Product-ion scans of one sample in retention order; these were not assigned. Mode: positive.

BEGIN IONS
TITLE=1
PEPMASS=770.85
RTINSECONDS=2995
146.98 2
158.96 14
164.01 3
184.07 4
226.95 100
227.95 3
228.95 2
242.92 3
280.27 2
294.94 6
362.92 36
363.93 4
430.91 40
498.90 4
END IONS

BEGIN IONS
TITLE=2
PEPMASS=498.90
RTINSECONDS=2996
55.33 2
71.97 2
90.25 3
90.98 14
141.49 3
158.84 2
158.96 100
159.97 4
160.97 3
162.95 2
192.02 2
226.95 71
227.95 4
298.91 2
300.92 3
345.20 2
366.90 2
373.30 2
END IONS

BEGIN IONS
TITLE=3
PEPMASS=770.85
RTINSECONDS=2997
158.96 18
226.95 100
227.95 4
228.96 2
294.94 11
362.92 36
363.93 5
364.93 2
430.91 26
431.91 4
498.90 7
566.88 2
END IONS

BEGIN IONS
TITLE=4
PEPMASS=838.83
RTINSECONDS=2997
90.98 4
158.96 23
225.11 3
226.95 100
242.92 4
294.94 23
362.92 79
363.92 11
430.91 91
431.92 8
473.92 3
498.90 27
500.89 4
566.88 18
567.89 8
634.87 4
702.85 4
770.85 4
END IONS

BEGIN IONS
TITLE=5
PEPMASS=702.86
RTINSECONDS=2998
90.98 2
158.96 13
184.07 20
226.95 100
227.95 6
264.27 7
294.94 10
339.28 17
340.29 3
362.92 27
430.91 11
498.90 2
634.87 2
END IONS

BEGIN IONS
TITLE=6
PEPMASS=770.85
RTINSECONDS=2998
45.18 2
146.98 3
158.96 17
164.01 2
184.07 5
226.95 100
227.95 8
228.95 3
294.94 12
362.92 50
363.93 6
364.94 3
430.91 24
431.92 3
465.21 3
498.89 4
566.89 5
634.87 3
END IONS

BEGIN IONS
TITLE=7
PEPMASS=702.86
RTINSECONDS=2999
158.96 12
184.07 16
226.95 100
227.95 3
228.96 3
264.26 3
266.28 4
279.27 2
294.94 10
339.29 9
340.29 5
362.92 23
363.92 2
364.26 5
430.91 9
431.91 2
END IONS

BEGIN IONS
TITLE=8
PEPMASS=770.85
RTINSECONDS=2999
158.96 9
164.01 3
176.98 3
184.07 4
226.95 100
227.95 7
228.96 3
294.93 9
362.92 48
363.93 4
364.93 2
430.91 26
431.92 3
432.92 3
498.90 5
499.91 4
566.89 3
634.88 3
END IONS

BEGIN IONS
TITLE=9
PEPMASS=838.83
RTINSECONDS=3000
158.96 20
226.95 72
294.94 17
362.93 68
363.93 5
364.93 6
430.91 100
431.91 12
432.91 6
437.18 4
465.21 4
498.90 17
499.89 4
566.88 18
567.88 3
634.87 3
756.57 4
773.49 4
END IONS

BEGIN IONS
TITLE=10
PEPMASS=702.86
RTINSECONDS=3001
158.96 12
184.07 18
226.95 100
227.95 5
228.95 3
264.27 5
294.94 12
339.29 13
340.29 3
362.92 29
363.92 5
430.91 15
END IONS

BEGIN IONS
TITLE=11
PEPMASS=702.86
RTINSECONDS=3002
90.98 4
158.96 18
184.07 18
185.08 4
226.95 76
227.95 9
294.94 19
295.94 4
339.29 20
340.29 7
362.92 80
363.93 5
364.93 6
430.91 100
431.92 13
498.90 14
566.88 8
702.53 4
END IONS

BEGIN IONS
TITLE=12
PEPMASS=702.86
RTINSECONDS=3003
155.01 2
158.96 10
184.07 16
226.95 100
227.95 6
228.95 3
247.24 3
264.26 3
294.94 9
339.29 14
340.29 4
362.92 27
363.93 2
430.91 13
498.90 3
END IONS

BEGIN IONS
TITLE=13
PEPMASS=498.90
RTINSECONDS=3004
58.76 2
63.06 3
90.98 10
136.07 2
149.14 2
158.96 100
226.95 66
227.95 7
228.96 4
END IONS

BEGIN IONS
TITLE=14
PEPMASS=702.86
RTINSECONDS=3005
158.96 10
184.07 11
226.95 100
227.96 4
279.27 4
294.94 9
329.24 3
339.29 14
340.29 4
362.93 25
430.91 12
498.90 4
END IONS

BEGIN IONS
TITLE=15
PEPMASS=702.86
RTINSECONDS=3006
158.96 13
184.07 11
185.07 3
226.78 2
226.95 100
294.94 15
339.29 10
340.29 4
362.92 28
363.92 3
430.91 10
END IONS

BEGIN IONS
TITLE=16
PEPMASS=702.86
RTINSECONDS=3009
158.96 12
184.07 14
226.95 100
227.95 3
228.96 2
294.94 13
339.29 9
340.29 3
362.92 32
364.26 3
364.93 2
430.91 12
432.91 3
566.89 2
END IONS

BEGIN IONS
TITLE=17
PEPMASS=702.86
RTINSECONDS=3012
158.96 12
184.07 8
226.95 100
227.95 3
294.94 7
329.24 2
339.29 6
362.92 33
363.92 3
364.26 6
430.91 10
498.90 2
END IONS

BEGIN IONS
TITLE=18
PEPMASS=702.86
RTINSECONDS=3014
158.96 11
184.07 8
226.95 100
227.95 3
265.25 2
294.94 10
339.29 6
340.29 2
362.92 23
430.91 10
END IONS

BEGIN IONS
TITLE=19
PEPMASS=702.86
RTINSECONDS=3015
158.96 10
184.07 7
226.95 100
227.95 4
294.94 8
339.29 4
340.30 2
362.92 21
430.91 9
END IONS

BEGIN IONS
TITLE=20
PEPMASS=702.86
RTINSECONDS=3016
158.96 10
184.07 5
226.95 100
227.95 6
294.94 10
339.29 6
362.92 28
430.91 12
END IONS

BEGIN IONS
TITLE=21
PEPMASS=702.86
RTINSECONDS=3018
158.96 14
184.07 5
226.95 100
227.95 4
294.94 12
339.29 8
362.92 33
430.91 12
566.88 2
END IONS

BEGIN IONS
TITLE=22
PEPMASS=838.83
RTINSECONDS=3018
158.96 19
226.95 71
242.92 5
294.94 13
329.24 4
362.92 65
363.92 8
364.94 5
378.91 3
430.91 100
431.91 5
432.92 4
465.21 5
498.90 15
499.90 4
566.89 6
702.87 6
770.86 3
END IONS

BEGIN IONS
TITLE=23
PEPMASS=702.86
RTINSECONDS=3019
158.96 9
184.07 8
226.95 100
227.95 8
294.94 11
339.29 10
362.92 27
363.92 3
430.91 9
498.89 3
END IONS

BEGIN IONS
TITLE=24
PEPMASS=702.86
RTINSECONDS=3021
158.96 10
184.07 12
226.95 100
227.96 3
294.94 10
339.29 7
362.92 32
364.26 2
365.27 2
430.91 13
498.90 3
END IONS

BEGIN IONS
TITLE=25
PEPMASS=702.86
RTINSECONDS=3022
90.97 2
158.96 11
184.07 17
226.95 100
227.96 4
242.92 5
294.94 9
339.29 10
362.92 37
430.91 13
498.89 4
END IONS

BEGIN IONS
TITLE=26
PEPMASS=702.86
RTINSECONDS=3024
158.96 12
184.07 12
185.08 3
226.95 100
227.95 5
279.26 3
294.94 11
339.29 13
340.29 3
362.92 26
363.93 2
430.91 11
END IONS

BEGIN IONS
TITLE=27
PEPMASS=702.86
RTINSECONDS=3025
158.96 13
184.07 18
216.92 2
226.95 100
227.95 7
228.95 3
266.29 3
294.93 9
339.29 17
340.29 4
362.92 31
364.26 3
430.91 9
498.90 2
END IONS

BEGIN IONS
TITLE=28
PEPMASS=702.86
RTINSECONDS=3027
146.98 2
158.96 14
184.07 22
185.08 5
226.95 100
227.95 4
242.92 2
279.27 4
294.94 9
339.29 15
340.29 2
362.92 28
363.92 2
430.91 7
END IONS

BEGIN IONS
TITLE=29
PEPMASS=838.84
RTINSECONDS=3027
158.96 21
196.70 4
226.95 100
228.96 6
242.92 6
294.94 16
362.92 83
363.93 6
373.01 4
378.91 5
430.91 78
431.91 7
432.92 4
498.90 29
499.90 5
566.89 13
634.87 4
768.56 4
END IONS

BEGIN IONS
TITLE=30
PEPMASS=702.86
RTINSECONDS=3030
121.10 4
136.11 3
158.96 9
174.93 3
184.07 45
185.08 3
226.95 100
227.95 4
242.92 5
279.27 6
294.94 11
295.94 3
339.29 27
340.29 5
362.92 32
363.93 3
364.26 3
430.91 10
END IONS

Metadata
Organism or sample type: Homo sapiens
Instrument: maXis
Material: sputum
Clinical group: non-CF healthy
Method: maXis instrument, HPLC
Dataset: CF sputum HPLC CF v non-CF maxis
